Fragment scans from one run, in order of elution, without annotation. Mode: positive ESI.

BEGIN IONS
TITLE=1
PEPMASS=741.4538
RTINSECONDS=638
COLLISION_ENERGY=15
520.7007 38
632.3109 43
679.6132 100
702.1018 42
714.4453 38
721.4799 53
723.1514 40
724.6275 49
729.4361 41
730.2517 42
731.7828 40
732.9816 50
735.0645 39
736.4086 39
END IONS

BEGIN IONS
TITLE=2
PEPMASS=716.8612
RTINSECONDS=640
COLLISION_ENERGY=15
89.0612 38
411.2444 36
486.0520 48
500.8448 34
529.6631 52
533.3249 34
586.7018 40
592.0253 49
613.9542 61
621.3776 41
695.0035 76
695.0151 36
704.1246 50
706.2482 100
END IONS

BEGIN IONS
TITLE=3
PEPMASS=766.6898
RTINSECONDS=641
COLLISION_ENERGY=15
539.6515 34
591.9674 34
618.1189 34
696.2362 34
738.9613 36
739.0472 36
744.6548 43
750.0800 48
752.7261 37
755.8719 66
764.7017 62
765.0756 100
765.0921 53
765.1392 74
END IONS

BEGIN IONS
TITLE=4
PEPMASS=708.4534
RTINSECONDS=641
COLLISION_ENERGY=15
403.2281 30
425.0045 34
591.3629 39
604.1342 36
646.1602 38
670.0919 33
670.1202 35
674.4263 27
696.9233 38
697.2597 34
697.4542 27
705.9930 47
708.4457 100
708.4626 26
END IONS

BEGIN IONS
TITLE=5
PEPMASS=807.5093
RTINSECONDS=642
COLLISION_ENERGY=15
617.4955 20
663.4102 18
744.5890 23
750.4693 18
763.8135 21
780.4813 19
785.6892 22
788.9798 22
793.6982 59
796.7224 37
796.9002 39
797.3093 20
799.2102 21
807.5026 100
END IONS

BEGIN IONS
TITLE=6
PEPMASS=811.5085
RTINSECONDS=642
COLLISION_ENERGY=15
89.0605 8
184.0728 11
757.4755 10
782.4769 7
782.8154 7
782.9280 7
785.3287 14
785.4857 13
786.4727 10
796.8098 9
799.7086 11
800.2865 11
802.1685 7
811.5057 100
END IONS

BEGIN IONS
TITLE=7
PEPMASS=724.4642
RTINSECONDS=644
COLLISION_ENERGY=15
89.0607 100
246.0184 55
508.6008 58
561.4967 88
638.7348 80
703.4518 70
709.2913 79
710.6095 87
713.7316 77
714.4267 69
714.6441 68
716.4399 66
722.2974 62
724.4694 100
END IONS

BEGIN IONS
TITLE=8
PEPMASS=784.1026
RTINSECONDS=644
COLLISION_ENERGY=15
184.0723 100
472.0343 13
622.4011 14
729.7663 15
747.4588 15
753.6282 18
754.0153 15
767.4768 15
767.9682 22
770.6773 17
770.8723 28
773.2227 15
773.4897 13
775.4850 18
END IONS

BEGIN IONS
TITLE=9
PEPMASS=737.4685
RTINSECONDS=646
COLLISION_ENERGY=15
89.0615 49
544.6644 48
661.9982 64
677.1105 42
686.4074 46
692.7146 64
714.2783 67
723.2122 59
723.4293 43
723.4500 42
724.2351 45
726.4512 42
728.7859 100
737.4718 90
END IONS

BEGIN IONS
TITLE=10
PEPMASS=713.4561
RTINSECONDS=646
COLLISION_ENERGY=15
421.2557 42
535.1467 52
558.0166 48
613.9206 42
663.5114 43
676.6320 57
682.0049 100
684.3074 48
691.4164 79
700.0366 52
700.8458 53
702.4205 50
703.8185 57
713.4502 69
END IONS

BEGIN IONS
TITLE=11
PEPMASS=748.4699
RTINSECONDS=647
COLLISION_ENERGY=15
403.2284 12
613.3900 13
631.7430 14
697.2411 13
721.4569 13
723.7567 28
728.0871 13
728.4502 24
731.3091 19
738.0660 17
738.2847 41
738.4616 18
740.9637 13
748.4754 100
END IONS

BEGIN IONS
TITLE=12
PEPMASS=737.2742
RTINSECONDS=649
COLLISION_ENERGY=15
89.0605 66
398.7289 40
610.7788 41
683.2515 44
683.7423 69
712.2561 84
720.8643 77
726.6295 43
726.8533 57
726.8667 59
733.6727 43
735.4689 43
735.6561 100
735.6746 77
END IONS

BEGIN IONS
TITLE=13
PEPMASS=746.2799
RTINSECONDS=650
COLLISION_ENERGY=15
447.2606 46
465.9448 37
479.2836 46
646.0585 47
711.4428 61
718.9905 42
723.9646 39
726.2877 38
726.3160 52
734.4564 45
735.4603 93
741.4683 38
744.6636 35
746.2855 100
END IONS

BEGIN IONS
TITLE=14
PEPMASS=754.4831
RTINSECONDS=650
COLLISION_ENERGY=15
184.0725 79
380.2305 34
642.3916 29
668.4043 51
675.4267 38
695.1858 30
707.7380 41
715.4500 30
726.6124 28
732.1295 30
741.4521 50
741.4692 42
744.6132 34
754.4777 100
END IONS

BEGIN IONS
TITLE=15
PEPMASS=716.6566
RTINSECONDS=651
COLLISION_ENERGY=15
89.0600 59
133.0841 42
483.3018 55
533.3414 51
561.7144 43
656.4152 50
668.5090 51
670.4056 41
686.4211 44
688.1583 100
692.4194 56
704.9283 69
707.5847 44
708.1352 61
END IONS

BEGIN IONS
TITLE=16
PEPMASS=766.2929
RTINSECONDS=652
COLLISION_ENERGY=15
418.2516 40
459.2932 32
541.8204 46
547.8348 29
574.7526 40
586.3635 32
680.4172 44
702.0980 31
738.4576 34
749.7105 41
755.4810 32
755.6757 29
760.2305 38
766.2870 100
END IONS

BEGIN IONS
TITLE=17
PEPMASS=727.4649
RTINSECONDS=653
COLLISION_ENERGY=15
410.2288 90
440.2675 78
461.2814 96
476.3693 87
555.9321 84
580.5599 65
621.3904 77
621.3991 66
637.4044 65
647.2310 69
669.9000 97
699.8152 74
713.9410 100
727.4744 95
END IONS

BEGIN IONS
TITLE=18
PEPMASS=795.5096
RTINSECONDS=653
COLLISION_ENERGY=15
89.0583 28
173.7943 23
551.5897 41
644.0836 27
687.9200 32
737.4484 53
738.4506 60
739.4531 27
746.9492 28
765.3204 33
778.5074 24
782.4945 24
792.9897 25
795.5074 100
END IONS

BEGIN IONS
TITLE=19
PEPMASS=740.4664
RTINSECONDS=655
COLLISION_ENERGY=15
343.7060 82
614.9377 85
636.3936 67
698.0315 62
709.4705 66
715.4208 73
719.7859 63
721.8088 66
729.2469 74
729.2652 100
731.2911 71
731.7995 62
738.7805 62
740.4661 100
END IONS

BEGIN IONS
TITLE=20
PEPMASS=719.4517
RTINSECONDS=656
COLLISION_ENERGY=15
437.3192 23
438.2651 37
485.3028 25
601.3669 23
656.0737 26
697.7750 30
701.4371 23
705.5241 34
708.6991 23
709.0515 24
709.2726 23
709.4445 38
719.4429 100
719.4543 70
END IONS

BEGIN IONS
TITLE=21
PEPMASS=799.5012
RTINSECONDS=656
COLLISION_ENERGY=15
495.3041 15
749.8702 10
761.0264 12
768.0789 11
768.2700 13
784.8921 30
785.4975 11
785.8178 13
787.4850 11
787.8837 14
788.4823 11
788.8848 14
790.4806 11
799.5007 100
END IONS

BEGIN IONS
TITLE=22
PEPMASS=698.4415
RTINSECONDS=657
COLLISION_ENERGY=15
475.2920 42
570.3403 50
593.3632 61
649.2563 42
651.7336 49
656.0291 52
663.2228 47
667.4174 45
681.4144 48
685.4271 100
687.7485 48
688.8374 51
691.7581 55
698.4368 59
END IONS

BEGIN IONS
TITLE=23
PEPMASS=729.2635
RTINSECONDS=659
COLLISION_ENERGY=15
658.2412 8
682.9218 10
699.4399 14
700.6785 10
708.9633 10
715.0487 14
715.6425 14
716.4496 9
716.6289 8
719.2750 9
719.3111 10
727.6407 9
729.2540 100
729.2692 80
END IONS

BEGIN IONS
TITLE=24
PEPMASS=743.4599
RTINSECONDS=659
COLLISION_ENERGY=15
89.0595 23
581.6893 21
653.9952 35
694.7149 25
709.4531 20
712.2558 23
712.4482 25
722.4359 23
726.7189 25
727.9056 20
729.6582 21
731.9427 36
733.4639 46
743.4666 100
END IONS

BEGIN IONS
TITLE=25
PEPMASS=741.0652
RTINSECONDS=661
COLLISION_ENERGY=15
133.0862 11
452.7865 11
533.0794 10
628.5552 13
687.0828 10
711.6608 14
726.6499 10
729.1078 14
729.2454 22
731.6352 12
732.4614 12
733.1005 11
735.5132 12
741.0663 100
END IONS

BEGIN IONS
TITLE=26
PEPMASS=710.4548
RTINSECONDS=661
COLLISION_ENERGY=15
89.0599 39
650.9113 47
653.3870 62
665.0616 45
665.7039 48
684.5965 100
688.9208 54
688.9973 48
691.6421 41
692.2733 78
699.4376 72
700.2397 46
700.4417 49
707.4868 79
END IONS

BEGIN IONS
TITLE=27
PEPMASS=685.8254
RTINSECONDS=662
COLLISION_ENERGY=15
583.5547 25
620.2239 23
633.3774 21
648.9071 16
658.0786 23
668.4224 20
671.1201 18
671.4228 37
673.6370 19
674.0333 22
674.2248 16
675.7291 17
677.7571 36
685.8225 100
END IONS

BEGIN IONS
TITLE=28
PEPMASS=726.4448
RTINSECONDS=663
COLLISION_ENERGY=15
559.8355 45
591.8643 38
666.4096 40
681.1439 37
687.9208 42
689.9213 42
693.9258 35
700.0364 40
709.0934 46
714.8409 42
715.2426 44
717.1166 94
721.0308 47
726.4399 100
END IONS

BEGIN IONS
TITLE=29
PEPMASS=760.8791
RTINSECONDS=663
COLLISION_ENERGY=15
89.0600 47
184.0749 100
266.1756 37
677.4102 43
720.4564 40
726.4453 63
729.4563 73
733.6259 36
746.5820 39
747.4843 45
749.6795 38
750.4871 62
750.6235 67
751.0504 38
END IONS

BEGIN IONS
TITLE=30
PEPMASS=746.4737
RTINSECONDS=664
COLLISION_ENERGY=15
525.3141 64
593.3693 66
606.5718 66
655.3823 64
702.5945 72
713.5887 82
717.4077 62
730.1212 64
731.9412 72
732.2497 75
732.4640 86
735.4547 79
735.9047 100
736.7335 65
END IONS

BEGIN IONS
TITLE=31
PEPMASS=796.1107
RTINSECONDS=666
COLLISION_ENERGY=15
494.0498 57
574.3350 67
650.1552 59
667.7574 62
698.0216 63
724.4457 58
737.4351 95
752.4782 87
753.0880 87
761.6880 100
764.6658 53
767.5056 62
787.8284 56
789.3380 57
END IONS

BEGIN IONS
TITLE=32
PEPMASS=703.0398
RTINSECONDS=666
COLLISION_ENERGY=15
595.9384 17
633.1426 10
646.9050 11
661.1887 11
677.0973 10
685.1963 11
691.2259 16
692.5853 11
692.9974 11
694.0784 11
694.2714 28
694.4229 12
700.2800 11
703.0420 100
END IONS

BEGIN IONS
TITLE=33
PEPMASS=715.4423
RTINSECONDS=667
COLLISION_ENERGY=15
335.1908 22
421.9180 24
555.3420 19
593.1216 19
631.6975 19
641.9109 20
659.8704 19
701.5983 26
701.7745 26
702.8307 21
703.0407 22
704.6049 31
707.9344 33
715.4411 100
END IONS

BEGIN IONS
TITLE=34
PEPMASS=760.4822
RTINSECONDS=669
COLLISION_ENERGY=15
184.0722 100
554.3444 16
695.6254 16
703.4438 18
730.5978 15
747.8661 16
749.6727 21
750.7936 18
753.9688 18
756.2251 15
758.8627 19
758.8802 43
758.8928 21
760.4809 84
END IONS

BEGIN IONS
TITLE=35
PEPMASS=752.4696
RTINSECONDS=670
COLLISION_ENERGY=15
100.1009 48
214.0646 53
478.9723 37
613.0861 41
707.1453 45
717.8702 39
726.1263 61
727.0483 51
733.4556 54
738.8527 35
741.0544 37
743.3279 36
749.8171 40
752.4722 100
END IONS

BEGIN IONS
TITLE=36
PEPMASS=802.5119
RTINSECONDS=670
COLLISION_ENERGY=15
568.0032 66
575.3805 72
629.3805 82
644.6798 88
720.4471 82
732.0723 71
738.2750 69
752.8914 100
774.6346 66
774.9447 96
774.9867 69
781.9991 69
790.5113 73
790.8949 99
END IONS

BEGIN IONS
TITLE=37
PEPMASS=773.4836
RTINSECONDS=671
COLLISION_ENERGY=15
532.4764 10
698.2082 12
705.7838 10
710.4643 8
739.3251 8
740.8848 8
740.9631 11
745.3754 7
760.2230 14
760.6942 8
761.4841 8
762.2910 8
763.4575 13
773.4791 100
END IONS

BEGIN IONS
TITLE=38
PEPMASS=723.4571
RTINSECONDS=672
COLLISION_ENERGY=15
442.2806 12
520.3159 13
549.3568 11
586.1987 17
635.9310 11
640.9354 14
687.6705 13
701.7847 13
701.9412 13
706.2252 13
711.4354 11
711.4458 24
714.7809 12
723.4564 100
END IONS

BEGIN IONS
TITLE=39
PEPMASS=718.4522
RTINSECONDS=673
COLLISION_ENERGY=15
541.3356 57
566.3548 49
596.7016 60
599.3839 53
614.0401 56
651.7393 60
685.6351 100
700.9965 51
702.8387 54
704.5460 93
706.5624 65
706.8297 52
708.7859 60
713.2943 48
END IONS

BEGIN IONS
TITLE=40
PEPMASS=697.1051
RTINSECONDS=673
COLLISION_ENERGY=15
89.0593 52
373.2159 52
386.2460 51
454.2822 52
525.9876 56
580.5530 60
639.3926 84
682.6935 67
685.2285 77
685.4194 62
685.4481 68
687.0839 87
687.4296 55
697.0961 100
END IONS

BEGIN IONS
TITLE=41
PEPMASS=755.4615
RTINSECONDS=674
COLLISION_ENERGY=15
87.0646 17
184.0732 100
453.2716 20
513.3114 17
714.2927 35
721.4593 20
721.6538 24
723.6548 20
741.0653 24
741.2645 28
741.4572 21
746.4634 19
752.2247 27
753.8623 22
END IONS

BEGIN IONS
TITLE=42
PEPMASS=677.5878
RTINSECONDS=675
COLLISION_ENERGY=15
331.1955 16
436.2660 25
504.8842 20
566.3616 17
602.7072 16
604.3782 27
607.3846 17
617.9861 24
632.8042 18
650.5630 16
664.1224 16
664.6053 18
675.9260 24
677.5939 100
END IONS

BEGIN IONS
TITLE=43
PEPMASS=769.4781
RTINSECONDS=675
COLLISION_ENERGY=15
515.3223 44
665.1623 55
690.6769 41
707.0332 40
710.4288 45
732.0634 63
732.4614 47
738.4622 50
743.7883 41
752.2034 45
755.6635 100
755.8427 37
759.1799 41
761.1335 49
END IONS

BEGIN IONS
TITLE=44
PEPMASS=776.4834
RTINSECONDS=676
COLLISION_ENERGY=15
446.8665 17
476.9488 14
583.6642 14
668.9247 18
723.4333 18
740.8632 18
741.8806 21
744.2720 23
750.4744 22
755.7687 15
763.3226 23
765.3053 14
774.3193 16
776.4816 100
END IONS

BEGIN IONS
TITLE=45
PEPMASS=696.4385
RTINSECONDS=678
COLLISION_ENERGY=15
89.0605 89
433.2709 68
483.6863 94
610.5225 84
620.8765 64
641.7374 68
652.7329 77
665.0266 86
665.1055 75
678.0994 62
679.9875 78
686.1412 87
687.2592 62
694.9086 100
END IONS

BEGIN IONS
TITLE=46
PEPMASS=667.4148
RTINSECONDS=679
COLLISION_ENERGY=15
89.0588 26
450.2759 34
453.2775 29
475.0436 43
568.0179 27
607.1377 28
614.8953 33
633.2498 40
636.0696 28
637.7726 30
645.7301 76
655.4050 34
658.4262 29
667.4127 100
END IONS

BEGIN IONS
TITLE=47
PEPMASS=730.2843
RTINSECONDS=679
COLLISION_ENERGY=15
536.3309 53
559.3458 52
635.0668 51
660.6602 66
685.0671 63
697.4327 61
709.9512 57
710.4489 100
715.9579 68
717.4454 74
718.7858 60
722.0285 67
728.3088 53
728.6158 88
END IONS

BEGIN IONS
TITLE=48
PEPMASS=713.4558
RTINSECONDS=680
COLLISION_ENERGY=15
504.9619 51
508.0587 41
548.0734 42
554.1227 39
559.6024 66
609.9901 49
677.0171 39
701.6074 100
703.0540 49
703.1358 43
703.1681 43
704.0988 56
710.5642 51
711.9478 96
END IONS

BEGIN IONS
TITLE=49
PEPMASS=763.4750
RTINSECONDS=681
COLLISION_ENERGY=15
120.0575 27
670.7596 26
688.1465 27
727.3159 27
732.0786 33
738.6255 35
742.4676 32
743.5862 44
745.3193 38
747.9506 38
752.4834 30
753.4827 41
753.9731 29
763.4698 100
END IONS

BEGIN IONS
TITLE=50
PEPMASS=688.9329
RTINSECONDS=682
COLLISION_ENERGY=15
559.1011 44
630.2295 59
631.1933 55
648.5826 100
652.8336 48
653.7978 45
655.8324 49
665.5958 63
668.1185 54
673.5948 61
676.4312 96
679.9412 52
680.2724 98
680.3082 56
END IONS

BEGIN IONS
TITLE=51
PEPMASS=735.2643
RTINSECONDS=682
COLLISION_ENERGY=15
527.3044 13
530.8334 11
580.7733 12
636.8847 11
652.5839 12
676.5308 11
679.4143 14
682.2192 11
692.7615 14
714.6077 10
715.4327 11
723.4561 21
726.4442 16
735.2618 100
END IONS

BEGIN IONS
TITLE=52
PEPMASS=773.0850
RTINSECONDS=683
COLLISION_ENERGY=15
431.5184 24
621.3693 36
675.3919 22
680.0213 28
709.0522 23
751.1531 27
755.4888 38
758.8783 32
760.3175 23
762.6481 23
762.9771 26
770.4909 24
770.8483 32
773.0798 100
END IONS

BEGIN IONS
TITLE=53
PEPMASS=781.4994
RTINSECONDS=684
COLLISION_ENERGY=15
184.0733 30
461.2824 14
563.0905 14
610.5999 14
709.3356 16
714.5084 15
727.0421 14
748.9733 14
749.3070 15
755.7823 14
764.0888 14
772.4907 18
772.8298 20
781.4985 100
END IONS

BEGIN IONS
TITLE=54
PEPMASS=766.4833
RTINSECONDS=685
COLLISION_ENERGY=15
468.0288 80
525.3558 96
618.8860 98
714.6017 91
723.5603 81
726.2553 94
732.2601 78
733.2540 100
737.4070 78
743.6116 76
745.1458 80
756.2936 88
763.9682 99
766.4847 92
END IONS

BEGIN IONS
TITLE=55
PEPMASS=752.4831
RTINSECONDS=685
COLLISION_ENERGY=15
665.7729 95
686.4445 52
695.2753 66
720.9489 57
723.6083 100
737.4749 64
737.8522 56
738.2529 77
742.9700 69
743.1349 60
743.7197 74
745.9833 57
748.4469 55
750.0979 57
END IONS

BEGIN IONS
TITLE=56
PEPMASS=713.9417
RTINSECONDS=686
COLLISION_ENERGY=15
499.0471 33
574.7537 46
614.1592 52
656.8124 34
667.8085 33
672.4360 31
679.0886 42
688.4995 30
692.0962 42
702.2513 54
703.7007 32
704.1071 100
704.7632 45
713.9335 63
END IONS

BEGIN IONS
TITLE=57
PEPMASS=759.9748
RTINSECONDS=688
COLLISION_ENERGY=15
184.0741 100
536.9690 14
609.1713 14
730.4380 16
738.6221 21
742.7352 14
742.8845 17
743.9421 14
747.2664 16
747.4512 14
748.7849 17
749.6064 14
751.5482 14
759.9756 60
END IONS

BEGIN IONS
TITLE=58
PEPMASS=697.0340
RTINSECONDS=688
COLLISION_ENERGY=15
89.0591 20
446.2804 21
468.0481 20
498.3003 26
558.1452 24
609.8657 25
633.3632 24
659.4197 20
672.1696 21
675.5807 24
683.8186 19
686.9195 24
687.5781 25
697.0410 100
END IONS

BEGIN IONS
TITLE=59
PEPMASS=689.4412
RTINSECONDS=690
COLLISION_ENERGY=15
555.0953 43
582.3615 58
588.0355 53
597.5657 52
659.4225 59
674.0623 45
676.2266 44
678.9219 48
679.0317 43
679.4092 41
681.4409 42
682.0380 57
682.1353 44
689.4441 100
END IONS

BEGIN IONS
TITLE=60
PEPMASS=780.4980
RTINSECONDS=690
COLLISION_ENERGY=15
562.7346 72
592.1124 59
603.8679 58
613.7947 100
738.4618 66
749.6592 59
761.3990 58
764.4630 78
766.2252 62
767.3447 76
768.4543 96
770.2960 61
772.4910 70
772.6392 87
END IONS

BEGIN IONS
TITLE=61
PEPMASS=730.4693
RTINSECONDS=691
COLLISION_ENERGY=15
405.4342 58
497.2957 55
578.3483 44
617.2377 45
687.5782 43
689.9315 44
697.4414 63
704.1009 40
708.6066 77
716.6184 79
721.2759 86
721.2962 53
721.7861 51
730.4626 100
END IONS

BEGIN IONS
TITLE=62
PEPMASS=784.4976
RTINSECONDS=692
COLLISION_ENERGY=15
115.1094 17
463.7857 17
695.4282 17
735.6486 19
744.1316 18
758.1110 23
758.6245 24
762.6701 21
770.6719 30
771.6764 36
772.8836 40
773.4933 29
774.4680 20
784.4981 100
END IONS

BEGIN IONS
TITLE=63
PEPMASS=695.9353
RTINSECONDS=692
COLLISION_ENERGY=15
199.0959 54
491.7874 67
512.5635 58
523.9979 58
540.0969 85
556.3538 80
609.7603 69
653.2589 53
670.4254 49
675.0851 65
683.8738 65
684.4216 100
686.7703 73
690.5388 62
END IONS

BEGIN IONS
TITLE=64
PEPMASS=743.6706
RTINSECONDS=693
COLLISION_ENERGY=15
280.1677 51
519.9120 51
522.9421 60
544.5826 68
666.0856 65
679.0432 52
714.4161 54
716.3014 56
728.8378 83
732.3362 91
733.2889 54
736.8912 95
737.2658 54
743.6616 100
END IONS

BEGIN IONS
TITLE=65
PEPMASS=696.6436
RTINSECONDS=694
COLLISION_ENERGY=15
89.0603 79
479.9624 38
533.3135 43
563.3401 43
602.3759 39
634.4094 73
663.4156 81
665.0782 43
665.5368 48
675.2587 40
685.5397 43
686.9295 100
687.5957 51
689.5967 57
END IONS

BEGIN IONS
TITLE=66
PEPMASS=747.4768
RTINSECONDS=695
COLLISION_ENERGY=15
624.7928 55
634.3785 77
680.4178 43
724.4484 46
734.6658 62
734.8623 49
735.0768 47
735.9627 100
736.1120 47
736.4446 54
737.9562 83
745.6382 59
745.9754 54
747.4738 88
END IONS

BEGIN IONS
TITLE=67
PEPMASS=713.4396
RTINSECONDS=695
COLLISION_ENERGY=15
215.2298 39
253.8940 31
513.9098 35
530.9482 31
575.8378 38
600.6144 40
626.0581 31
659.5955 38
672.4290 33
684.2300 34
696.4267 30
702.7617 48
704.7297 78
713.4392 100
END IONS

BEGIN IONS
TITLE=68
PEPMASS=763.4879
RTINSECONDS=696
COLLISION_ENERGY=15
423.2631 66
491.5567 59
548.7344 100
590.3687 76
619.7118 58
670.4136 77
689.4086 59
718.4332 92
720.5731 57
737.9365 61
740.9727 69
743.4623 70
751.1214 61
751.4741 63
END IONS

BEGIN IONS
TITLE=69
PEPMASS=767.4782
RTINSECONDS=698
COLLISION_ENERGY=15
519.7061 24
719.2427 23
724.6891 27
746.4803 21
751.1940 21
752.6032 30
756.0596 30
757.6356 31
759.8888 28
763.3500 25
763.6999 23
765.6474 23
765.7176 36
767.4803 100
END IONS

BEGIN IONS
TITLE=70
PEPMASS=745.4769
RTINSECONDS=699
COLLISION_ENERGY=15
411.9064 16
469.9701 19
519.3145 23
524.2919 28
538.5980 19
573.7687 26
678.4126 19
686.5751 38
703.0841 20
708.8533 24
721.8026 24
734.4265 16
735.4427 16
745.4705 100
END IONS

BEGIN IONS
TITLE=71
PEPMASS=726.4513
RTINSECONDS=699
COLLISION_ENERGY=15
436.2678 33
490.8116 33
492.9421 31
551.0443 31
599.0345 45
685.4484 39
686.4363 68
703.3245 46
709.0220 59
713.8896 33
717.0909 31
717.6614 34
720.1801 32
726.4434 100
END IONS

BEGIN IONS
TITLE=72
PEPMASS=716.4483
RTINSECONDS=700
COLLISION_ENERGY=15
455.2728 52
487.8822 79
499.1031 58
502.8956 58
542.9140 39
569.2083 49
617.3843 38
697.4382 54
705.6449 45
706.1739 40
706.9389 60
709.1597 37
714.9001 36
716.4382 100
END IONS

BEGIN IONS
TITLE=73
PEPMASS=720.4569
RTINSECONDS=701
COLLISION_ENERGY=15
505.7900 53
538.0763 47
583.8700 61
599.1194 57
647.1796 49
708.6605 90
709.2549 50
711.4451 70
711.7775 71
713.1924 53
716.8976 52
717.8470 56
718.9367 100
720.4641 54
END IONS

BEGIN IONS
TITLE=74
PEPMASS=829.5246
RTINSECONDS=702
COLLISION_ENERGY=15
289.1651 2
331.0978 16
521.4178 3
575.3024 5
585.0789 2
665.4045 3
738.9440 2
782.7247 2
794.8078 2
814.9136 2
815.2531 2
824.8391 3
828.0035 3
829.5225 100
END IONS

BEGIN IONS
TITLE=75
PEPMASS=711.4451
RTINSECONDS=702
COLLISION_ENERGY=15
213.1083 84
423.2812 79
448.8636 92
529.5253 81
596.6182 87
628.8793 84
689.2774 100
691.7853 73
693.8370 78
693.9464 77
697.6443 79
699.7506 99
703.2874 73
703.4500 97
END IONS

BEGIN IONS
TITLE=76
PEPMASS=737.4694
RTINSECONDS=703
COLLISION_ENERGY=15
616.3707 28
703.4489 26
706.4475 33
723.4527 35
723.9421 28
726.1102 31
726.4447 35
728.1324 22
728.4601 37
733.7986 29
735.7544 27
735.8115 26
735.9548 25
737.4678 100
END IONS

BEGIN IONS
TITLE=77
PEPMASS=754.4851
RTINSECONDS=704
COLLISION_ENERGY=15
257.8376 54
410.7607 60
569.1455 49
605.7109 48
665.4098 100
685.4270 72
687.5788 63
721.7406 51
737.4662 49
741.2531 74
743.4714 56
743.8601 52
748.1242 59
754.4741 51
END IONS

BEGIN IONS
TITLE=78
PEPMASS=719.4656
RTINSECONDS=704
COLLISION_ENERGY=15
403.2435 75
471.7992 49
494.3131 46
496.8131 62
576.2114 49
617.4534 58
631.1848 47
655.8997 52
678.1512 80
701.4135 100
709.0482 65
709.6736 68
709.8310 56
716.2430 59
END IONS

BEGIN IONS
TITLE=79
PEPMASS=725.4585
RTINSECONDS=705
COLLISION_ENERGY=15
150.0955 10
456.7929 13
492.8029 11
660.1325 14
673.2698 18
685.4329 100
686.4339 53
687.4421 19
699.8571 10
709.2369 11
714.3042 14
717.5943 24
718.4436 13
725.4677 13
END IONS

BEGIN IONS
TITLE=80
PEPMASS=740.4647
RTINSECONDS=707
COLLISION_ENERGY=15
177.1154 57
361.4115 43
561.3601 45
580.6918 100
595.1193 49
691.4363 42
699.8735 41
701.4365 91
703.6716 43
706.2839 50
728.4568 59
731.1349 53
740.4619 79
740.4737 43
END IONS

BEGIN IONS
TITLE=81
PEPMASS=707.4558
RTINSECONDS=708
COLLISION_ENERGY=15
435.2716 43
467.3011 42
479.2952 83
495.2680 100
555.3394 49
588.3884 42
593.1003 37
607.3808 32
635.8992 33
663.4467 60
677.3343 45
691.9286 48
699.4207 34
699.8571 48
END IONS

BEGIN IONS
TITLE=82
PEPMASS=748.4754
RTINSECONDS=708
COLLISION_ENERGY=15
548.6660 37
550.2889 30
609.3802 29
629.7442 32
632.3950 34
681.8719 30
686.0831 65
691.2157 73
699.1173 34
723.9554 59
734.9480 31
737.9628 46
746.7380 29
748.4781 100
END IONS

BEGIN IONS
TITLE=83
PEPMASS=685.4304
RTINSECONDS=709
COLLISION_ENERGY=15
209.7991 52
544.5865 55
553.3421 53
585.3682 72
641.8907 63
642.0535 50
643.8423 80
655.2417 55
673.4048 55
674.7518 46
674.9326 64
677.5897 51
685.4224 78
685.4351 100
END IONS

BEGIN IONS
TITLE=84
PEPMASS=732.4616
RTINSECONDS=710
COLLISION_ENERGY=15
156.8944 43
416.1919 40
572.9506 45
658.0425 60
684.7147 37
687.2895 63
688.6791 66
706.9208 40
709.3135 45
722.0753 52
723.6136 55
724.7847 56
730.6253 100
732.4642 47
END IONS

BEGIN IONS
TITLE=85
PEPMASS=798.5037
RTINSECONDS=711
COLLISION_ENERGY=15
389.2224 51
539.1263 48
585.6405 100
651.3834 65
664.7557 68
678.0304 62
743.1302 57
770.6302 63
784.4808 56
785.8878 61
787.8006 61
789.6509 94
789.9828 60
798.5068 77
END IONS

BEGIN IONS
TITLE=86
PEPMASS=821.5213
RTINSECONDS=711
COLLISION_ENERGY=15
190.0279 61
466.9462 57
606.3844 38
654.5962 48
695.1746 66
717.6377 78
747.9271 43
748.6453 38
753.4792 48
803.7679 50
808.5064 53
809.0008 60
813.7507 39
821.5090 100
END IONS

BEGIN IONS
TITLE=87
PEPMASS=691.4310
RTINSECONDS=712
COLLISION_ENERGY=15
461.2899 86
571.3063 75
577.3593 82
584.1181 86
587.6979 73
590.0968 72
657.5805 89
657.8829 71
657.9529 60
671.8657 78
677.4351 81
679.4332 100
679.9258 71
684.4514 96
END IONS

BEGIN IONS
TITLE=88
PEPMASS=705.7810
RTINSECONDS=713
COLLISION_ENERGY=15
394.2444 62
511.5700 74
585.9526 79
619.0320 100
621.8851 57
642.3790 74
648.1785 68
668.9861 74
687.0074 83
691.0381 69
691.0543 97
693.4078 68
694.5988 91
696.7787 77
END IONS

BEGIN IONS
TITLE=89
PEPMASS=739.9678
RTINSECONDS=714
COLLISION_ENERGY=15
452.7894 44
520.3043 50
578.3643 44
660.7447 50
661.8239 79
701.9285 78
704.4338 58
708.0359 46
711.0645 59
715.6373 51
722.9650 44
723.2869 54
728.9521 62
736.6590 100
END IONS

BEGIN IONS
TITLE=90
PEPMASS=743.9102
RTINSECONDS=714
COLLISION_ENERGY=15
531.5792 70
560.6321 50
598.8092 54
601.7703 55
631.6461 75
636.4085 54
711.4453 62
723.5806 96
729.2650 100
729.4355 79
735.2571 57
736.1202 52
736.8250 72
739.2201 70
END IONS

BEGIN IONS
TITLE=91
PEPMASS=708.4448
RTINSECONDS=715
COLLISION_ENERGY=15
223.1466 22
352.7187 19
372.2250 17
425.2663 30
472.2931 17
484.1058 18
521.7136 22
549.3388 19
609.5127 19
630.5810 25
631.9386 18
667.8860 31
694.6343 19
708.4479 100
END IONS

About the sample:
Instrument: Waters SYNAPT G2-S
